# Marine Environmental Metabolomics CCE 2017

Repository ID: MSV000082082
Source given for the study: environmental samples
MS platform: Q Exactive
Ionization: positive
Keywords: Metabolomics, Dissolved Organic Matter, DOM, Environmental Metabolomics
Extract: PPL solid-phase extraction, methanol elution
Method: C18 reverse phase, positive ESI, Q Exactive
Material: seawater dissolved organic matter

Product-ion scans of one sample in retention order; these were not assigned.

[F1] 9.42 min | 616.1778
98.1309(1);104.9217(1);122.0567(1);151.8829(1);220.9818(1);234.8794(1);498.1496(11);542.9747(1);557.1644(47);616.1776(100)

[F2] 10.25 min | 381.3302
113.0168(1);119.0855(1);129.0478(16);131.0271(3);145.0430(19);147.0225(2);347.2880(3);363.3194(6);365.2989(5);381.3301(100)

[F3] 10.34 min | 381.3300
95.0161(2);113.0166(2);129.0480(15);131.0272(2);145.0430(17);147.0221(1);347.2884(3);363.3200(7);365.2992(3);381.3302(100)

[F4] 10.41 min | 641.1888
465.1914(4);492.1819(4);493.1878(16);494.1934(4);509.1831(10);510.1910(11);519.1669(22);520.1749(4);537.1791(10);554.1807(100)

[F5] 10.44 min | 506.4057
86.0966(3);104.1071(100);132.1021(17);506.4059(88)

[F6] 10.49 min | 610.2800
464.2188(4);465.2294(21);537.2493(13);538.2121(5);548.2766(12);550.2532(4);551.2620(19);560.1571(5);566.2450(4);610.2756(100)

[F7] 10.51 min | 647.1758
109.1013(14);143.9099(6);250.9472(7);363.8377(7);511.2139(7);530.6638(7);554.1546(58);587.1595(11);588.1317(9);647.1740(100)

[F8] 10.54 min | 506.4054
86.0965(2);104.1071(100);132.1022(20);506.4055(94)

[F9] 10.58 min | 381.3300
95.0163(1);109.1012(1);129.0479(13);131.0274(3);145.0430(19);147.0217(2);347.2870(2);363.3199(7);365.2996(3);381.3301(100)

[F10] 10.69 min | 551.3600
407.2240(21);419.1876(10);451.2496(8);463.2131(8);478.2028(9);479.2433(27);507.2402(79);523.2353(9);533.2520(9);551.3564(100)

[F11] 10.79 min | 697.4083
109.1020(2);134.0701(3);177.0888(15);192.1127(3);273.1461(22);353.2057(3);382.2164(4);543.3061(4);637.3854(5);697.4068(100)

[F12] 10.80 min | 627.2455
94.0724(15);95.0854(21);102.8961(15);163.8499(17);255.8408(16);526.3309(26);534.1674(100);540.2357(68);609.2466(33)
